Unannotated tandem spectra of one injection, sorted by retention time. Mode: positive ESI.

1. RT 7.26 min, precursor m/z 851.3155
119.0547	18
226.9560	24
302.8420	18
334.2844	19
399.2021	20
415.8592	19
536.6983	17
537.3901	100
539.3806	19
807.9833	18

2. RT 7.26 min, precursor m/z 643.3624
121.0156	87
130.9175	49
137.0103	44
152.9992	60
154.1461	48
155.0270	62
283.2678	70
367.2908	53
523.0234	47
641.4417	100

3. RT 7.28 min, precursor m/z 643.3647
121.0161	100
122.9928	47
123.1524	51
137.0066	68
173.0078	40
214.9702	38
324.8111	38
391.3026	41
514.5731	38
641.4235	73

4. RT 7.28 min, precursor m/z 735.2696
179.1025	81
226.9572	64
233.0843	65
385.1709	83
399.2103	65
418.2244	68
483.8535	100
540.3976	75
595.5644	64
650.9061	75

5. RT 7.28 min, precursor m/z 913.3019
226.9490	30
325.1591	27
370.7851	25
371.1758	35
392.9989	25
399.2070	100
400.2141	69
479.2022	30
538.3776	25
564.8800	24

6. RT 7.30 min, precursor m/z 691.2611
173.0837	85
184.8884	66
226.9628	76
264.9134	71
309.2807	80
330.8831	71
365.1081	69
492.2822	81
606.4300	100
649.4291	85

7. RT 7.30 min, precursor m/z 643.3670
121.0099	52
137.0102	57
153.0074	74
184.8893	48
283.2618	49
374.3038	39
391.2912	34
606.8922	67
641.4327	39
641.4465	100

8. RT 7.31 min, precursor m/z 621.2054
229.1449	92
274.8460	78
291.0750	84
299.7877	86
337.8560	94
371.1552	100
427.9715	94
584.8784	80
598.3408	100
608.7947	94

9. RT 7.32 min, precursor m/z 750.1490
251.0892	12
387.2090	10
653.3365	10
693.3458	35
694.3584	23
695.3467	14
709.3809	100
710.3802	54
711.3726	77
712.3804	25

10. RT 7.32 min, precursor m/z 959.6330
184.8913	56
226.9492	100
242.9341	47
243.9434	36
345.1830	36
414.7925	37
481.7809	53
660.9227	36
691.4608	45
824.7172	42

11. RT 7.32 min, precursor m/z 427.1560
107.0806	100
121.0982	65
156.8986	18
157.8774	35
162.9388	78
184.8832	65
239.1186	65
311.3099	65
385.1908	64
425.2835	71

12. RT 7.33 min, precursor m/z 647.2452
121.0134	100
122.0968	54
123.0010	72
139.0069	55
188.1094	73
292.8880	59
354.8078	55
551.9050	68
581.3323	66
645.4834	82

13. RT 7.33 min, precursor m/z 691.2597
108.0838	100
174.0777	76
244.8357	73
290.9157	76
309.2730	90
385.1673	85
413.2820	81
440.1506	75
606.4111	81
667.6013	88

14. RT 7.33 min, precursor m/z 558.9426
107.1032	63
173.0996	96
184.8886	94
302.1152	81
358.0693	83
435.2907	69
554.0532	83
554.6765	88
556.3464	100
556.3840	69

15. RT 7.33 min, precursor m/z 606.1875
129.9876	41
197.9807	28
307.2777	34
337.8491	44
419.3366	29
539.3853	54
569.3452	41
603.3016	70
603.4413	80
604.4541	100

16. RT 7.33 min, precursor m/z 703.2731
120.9996	61
129.9878	64
154.0991	83
173.0747	59
184.8975	100
252.8768	65
283.9078	71
368.1305	75
591.3903	57
624.3674	58

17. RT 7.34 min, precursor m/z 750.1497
387.2090	9
521.2261	14
693.3420	20
694.3476	19
695.3436	21
696.3660	10
709.3820	100
710.3856	34
711.3832	60
712.3771	15

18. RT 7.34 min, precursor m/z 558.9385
135.0164	92
162.9389	100
170.9565	91
311.3065	83
368.3369	77
368.7571	81
453.3717	87
509.1433	83
511.3687	85
555.3846	89

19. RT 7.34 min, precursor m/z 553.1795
109.0627	59
184.8906	100
208.9091	54
223.0671	56
227.2031	52
297.0716	54
299.3300	48
381.1703	53
395.8175	52
550.6263	99

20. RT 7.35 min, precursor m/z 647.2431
118.9939	80
184.8833	82
199.0098	77
217.1206	80
222.7640	95
225.0094	84
269.9946	100
352.0578	80
534.0139	79
562.4141	82

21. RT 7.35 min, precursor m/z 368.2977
143.9521	8
217.0062	45
250.9594	100
285.0156	28
317.3119	60
321.2273	48
327.2209	80

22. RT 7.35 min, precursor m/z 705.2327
162.9897	66
226.9485	67
226.9751	80
297.9061	92
381.0537	69
393.2677	78
617.8104	84
668.8208	91
672.4338	80
703.5294	100

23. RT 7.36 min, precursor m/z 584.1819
134.0906	76
142.9342	83
184.8821	76
226.9451	72
282.2670	66
310.8536	88
403.2008	72
425.7886	71
497.8626	71
582.3195	100

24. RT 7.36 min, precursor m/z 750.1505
631.4343	6
653.2971	15
654.3132	9
693.3425	19
694.3520	7
695.3442	15
709.3775	100
710.3801	40
711.3803	57
712.3781	36

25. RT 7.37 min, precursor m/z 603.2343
220.9023	44
357.1358	42
383.0959	37
402.3777	41
460.3608	52
517.3705	100
538.3918	39
562.3654	62
600.0513	45
601.2318	38

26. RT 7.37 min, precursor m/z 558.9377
193.0853	100
217.0999	63
251.8681	64
282.2836	68
291.8873	98
314.0338	61
372.1586	71
444.1718	84
460.1431	55
536.6107	64

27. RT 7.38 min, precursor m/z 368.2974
109.0626	52
123.0663	83
124.9346	59
132.9866	76
177.1953	61
197.9050	50
215.0958	78
284.1492	100
322.3124	44
325.3137	43

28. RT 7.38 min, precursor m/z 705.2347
221.9715	80
271.9011	100
321.2128	89
345.1570	89
411.1241	89
511.2784	89
537.3809	87
659.4870	82
703.4846	85
703.5212	91

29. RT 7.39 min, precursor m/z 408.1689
122.0529	46
137.0126	56
137.0818	43
163.9797	58
164.1053	44
178.1177	47
192.1358	43
248.1675	43
250.1773	100
251.1773	46

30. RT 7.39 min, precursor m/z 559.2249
122.0969	76
199.1700	73
269.8737	86
277.1412	67
281.2868	78
318.0392	100
337.8091	75
403.1570	69
557.4271	73
557.6620	100

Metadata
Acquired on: maXis
Method: Bruker maXis qTOF, C18, positive ESI, data-dependent MS/MS
Extract: methanol
Material: ELEGANTISSINE
Run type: standard
Project: Pretwick Phytochemical Library (NIH)
